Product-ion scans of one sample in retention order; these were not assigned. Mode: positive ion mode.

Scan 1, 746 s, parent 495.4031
mz | RA
--- | ---
89.0597 | 1
123.1162 | 1
327.2137 | 1
491.8051 | 1
495.4008 | 100

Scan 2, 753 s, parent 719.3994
mz | RA
--- | ---
56.0271 | 1
68.9666 | 1
144.8854 | 1
176.0724 | 1
196.0109 | 1
403.8973 | 1
484.6602 | 1
523.8055 | 1
553.8774 | 1
599.4478 | 3
600.4412 | 1
719.3954 | 100

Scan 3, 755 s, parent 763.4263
mz | RA
--- | ---
112.9266 | 28
162.1133 | 26
236.1480 | 58
255.2094 | 32
341.2651 | 26
372.8705 | 41
469.5544 | 31
498.3737 | 47
500.3891 | 100
564.8983 | 30
604.0285 | 42
643.4634 | 50

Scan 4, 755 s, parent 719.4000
mz | RA
--- | ---
113.9283 | 34
117.9017 | 36
124.1046 | 35
182.0213 | 45
202.2105 | 47
263.0504 | 36
332.2911 | 38
341.2646 | 100
394.7084 | 35
599.4423 | 94
640.2943 | 37

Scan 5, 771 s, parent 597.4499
mz | RA
--- | ---
283.2627 | 1
339.2495 | 7
340.2523 | 1
341.2652 | 28
342.2687 | 4
597.4484 | 100

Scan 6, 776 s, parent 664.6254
mz | RA
--- | ---
309.2779 | 95
310.2813 | 15
311.2933 | 100
312.2972 | 18
339.2492 | 7
340.2506 | 4
360.2448 | 3
378.2601 | 80
379.2632 | 4
392.2758 | 45
646.4916 | 6

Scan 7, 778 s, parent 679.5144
mz | RA
--- | ---
435.2806 | 15
436.2841 | 33
437.2869 | 17
449.2983 | 2
450.2984 | 4
451.3030 | 2
661.4953 | 2
679.5113 | 100

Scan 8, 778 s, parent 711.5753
mz | RA
--- | ---
164.0089 | 1
255.2327 | 1
283.2632 | 1
311.2949 | 1
711.5723 | 100

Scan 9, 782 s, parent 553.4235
mz | RA
--- | ---
295.2231 | 5
296.2266 | 1
297.1829 | 1
297.2387 | 15
298.2420 | 2
553.4207 | 100

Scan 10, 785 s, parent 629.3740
mz | RA
--- | ---
259.0775 | 2
629.3707 | 100

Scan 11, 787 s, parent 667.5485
mz | RA
--- | ---
283.2621 | 29
311.2932 | 34
312.2975 | 2
379.2637 | 1
667.5460 | 100

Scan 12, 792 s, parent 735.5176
mz | RA
--- | ---
61.9405 | 24
236.1471 | 26
269.0111 | 26
331.2243 | 42
333.2369 | 43
341.2645 | 50
394.3262 | 72
425.2624 | 44
449.2988 | 100
450.2969 | 50
463.7525 | 23
474.3754 | 76
615.4290 | 25
620.0225 | 24

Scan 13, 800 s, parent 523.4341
mz | RA
--- | ---
522.5950 | 22
523.4310 | 100
523.5916 | 9

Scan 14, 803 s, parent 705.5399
mz | RA
--- | ---
419.2864 | 98
420.2900 | 17
705.5354 | 100

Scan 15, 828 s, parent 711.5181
mz | RA
--- | ---
59.0528 | 1
120.9655 | 1
152.0220 | 1
164.0079 | 1
283.2628 | 2
307.2224 | 5
311.2943 | 4
312.2971 | 2
415.2789 | 1
427.2792 | 3
428.2828 | 1
530.5671 | 1
549.4772 | 1
711.5123 | 100

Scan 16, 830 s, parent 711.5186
mz | RA
--- | ---
105.9947 | 1
120.9663 | 2
164.0081 | 4
307.2234 | 4
311.2931 | 4
312.2968 | 2
427.2798 | 5
428.2862 | 1
450.1014 | 1
520.0060 | 1
549.4836 | 1
555.3350 | 1
569.4499 | 1
711.5117 | 100

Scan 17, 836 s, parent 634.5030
mz | RA
--- | ---
374.2651 | 1
392.2759 | 40
393.2791 | 9
616.4859 | 2
617.4893 | 1
634.4996 | 100

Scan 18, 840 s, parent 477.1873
mz | RA
--- | ---
395.1346 | 5
411.1267 | 17
413.1442 | 8
431.1541 | 41
436.1578 | 4
449.1639 | 100
454.1695 | 25
468.9478 | 3
472.1800 | 21
477.1837 | 3

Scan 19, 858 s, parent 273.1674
mz | RA
--- | ---
145.0999 | 1
195.1157 | 1
199.1107 | 1
199.1465 | 1
213.0907 | 1
213.1274 | 2
213.1619 | 1
227.1443 | 1
227.1783 | 2
241.1231 | 2
255.1375 | 5
255.1737 | 9
255.2098 | 1
273.1645 | 100

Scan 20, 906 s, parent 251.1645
mz | RA
--- | ---
89.0593 | 34
133.0855 | 14
149.0956 | 12
173.1321 | 11
177.0904 | 11
177.1267 | 15
191.1062 | 20
191.1426 | 19
195.1020 | 17
205.1216 | 12
219.1371 | 24
233.1166 | 12
233.1531 | 25
251.1612 | 100

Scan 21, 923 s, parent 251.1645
mz | RA
--- | ---
109.1007 | 51
121.1007 | 41
163.1114 | 46
177.0904 | 45
177.1270 | 64
191.1060 | 60
191.1424 | 62
195.1013 | 74
205.1217 | 50
205.1579 | 49
219.1376 | 74
233.1148 | 64
233.1528 | 100
233.1884 | 41

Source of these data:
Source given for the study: environmental samples
Instrument: LTQ Orbitrap Elite
Preparation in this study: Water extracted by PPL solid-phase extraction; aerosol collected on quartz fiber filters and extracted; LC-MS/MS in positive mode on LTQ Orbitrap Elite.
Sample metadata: latitude and longitude as deposited: 32.55 N, 117.08 W; setting: river water (Tijuana River); extract: PPL solid-phase extraction; material: seawater or river water; site: Tijuana River; method: LC-MS/MS positive mode, LTQ Orbitrap Elite
Dataset: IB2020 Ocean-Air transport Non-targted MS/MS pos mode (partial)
